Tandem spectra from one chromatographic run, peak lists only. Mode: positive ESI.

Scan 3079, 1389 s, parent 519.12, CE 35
271.12 100
272.23 14
433.09 5

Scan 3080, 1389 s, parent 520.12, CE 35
271.13 100
272.17 17
433.09 5

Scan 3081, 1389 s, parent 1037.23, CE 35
519.22 100
1020.39 5
810.73 5
1012.05 4
1017.88 2

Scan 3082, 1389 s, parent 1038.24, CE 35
519.10 100
810.95 4
910.92 2

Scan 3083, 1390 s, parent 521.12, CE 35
271.10 100
272.18 18
433.08 6
273.18 3

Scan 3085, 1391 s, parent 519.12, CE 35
271.14 100
272.21 13
433.10 5

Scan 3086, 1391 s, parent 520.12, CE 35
271.15 100
272.17 16
433.02 4

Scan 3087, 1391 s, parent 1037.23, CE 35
519.15 100
433.35 3
594.92 3
722.49 2

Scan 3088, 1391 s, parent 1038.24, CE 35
519.07 100

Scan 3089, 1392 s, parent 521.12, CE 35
271.11 100
272.15 19
433.08 5
273.21 3

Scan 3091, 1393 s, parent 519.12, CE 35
271.14 100
272.14 12
433.09 4

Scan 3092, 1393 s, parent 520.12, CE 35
271.15 100
272.18 15
433.10 4

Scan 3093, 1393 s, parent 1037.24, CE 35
519.14 100
518.52 8
776.74 4
1019.67 4
931.72 3
923.75 3

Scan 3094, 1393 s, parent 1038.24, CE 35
519.17 100
520.15 7
810.21 3
483.30 2

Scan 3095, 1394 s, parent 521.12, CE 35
271.14 100
272.15 20
433.03 5
273.15 3

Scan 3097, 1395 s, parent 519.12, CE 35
271.13 100
272.21 12
433.02 4

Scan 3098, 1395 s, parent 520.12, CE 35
271.12 100
272.14 15
433.01 4

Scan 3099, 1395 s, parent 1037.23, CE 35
519.09 100
998.41 21
997.81 20
969.78 14
507.62 12
620.54 12
885.31 6
1017.83 5
949.94 5
1019.41 4
344.22 3

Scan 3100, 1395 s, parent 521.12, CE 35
271.16 100
272.18 20
433.06 6
273.25 3

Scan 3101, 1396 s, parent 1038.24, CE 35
519.02 100
520.37 11
810.52 7
913.50 3
783.04 2
935.55 2
722.29 2
956.95 2

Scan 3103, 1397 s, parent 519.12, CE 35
271.14 100
272.16 13
433.03 5

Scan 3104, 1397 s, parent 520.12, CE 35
271.15 100
272.14 16
433.03 5
273.20 2

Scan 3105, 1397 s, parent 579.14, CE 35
177.11 100
561.08 77
367.28 59
385.07 36
273.25 26
331.03 26
433.17 26
193.22 24
411.24 17
553.34 15
195.19 13
543.22 13
505.39 12
506.48 12
569.81 12
542.58 12
531.98 11
345.15 10

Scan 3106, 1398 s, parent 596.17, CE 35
560.98 100
385.18 34
177.24 27
411.09 15
578.70 14
560.23 13
367.12 13
577.79 5
519.14 4
384.55 4
402.69 3

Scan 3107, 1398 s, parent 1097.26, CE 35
519.05 100
979.80 23
920.19 10
769.19 6
807.21 5
451.72 5
1047.44 5
441.77 4
608.42 4
755.52 3
907.38 2

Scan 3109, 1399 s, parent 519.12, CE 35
271.16 100
272.17 12
433.13 4

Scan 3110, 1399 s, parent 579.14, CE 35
177.11 100
561.01 84
367.27 38
411.03 32
385.10 29
273.22 25
547.76 15
519.07 13
207.34 12
194.78 11
527.37 9
548.54 7
324.32 6
193.06 6
393.34 5
381.33 5
323.05 5
512.88 5

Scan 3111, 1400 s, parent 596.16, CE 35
560.98 100
177.19 32
385.21 27
367.22 15
560.30 14
411.14 14
578.60 11
577.93 6
384.56 5
519.03 3
393.24 2
410.48 2
402.72 2

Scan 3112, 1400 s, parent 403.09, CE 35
385.11 100
367.20 46
384.44 13
372.16 11
151.03 9
234.79 6
328.73 6
383.25 5
385.75 4
340.36 4
138.26 4
289.30 4
240.14 3
169.16 3
148.40 3
168.45 2
222.02 2
312.19 2

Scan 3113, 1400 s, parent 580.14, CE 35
177.14 100
561.08 93
367.11 42
385.01 40
393.15 18
562.19 15
560.30 15
410.86 13
178.10 8
547.46 6
418.45 6
195.21 6
368.35 5
273.36 4
545.44 4
417.13 3
331.21 3
535.07 3

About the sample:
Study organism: Glycine max
Instrument: LTQ-FT (Thermo Fisher Scientific)
Sample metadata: tissue: green seed; organism: Glycine max; cultivar: Koitozairai
Title: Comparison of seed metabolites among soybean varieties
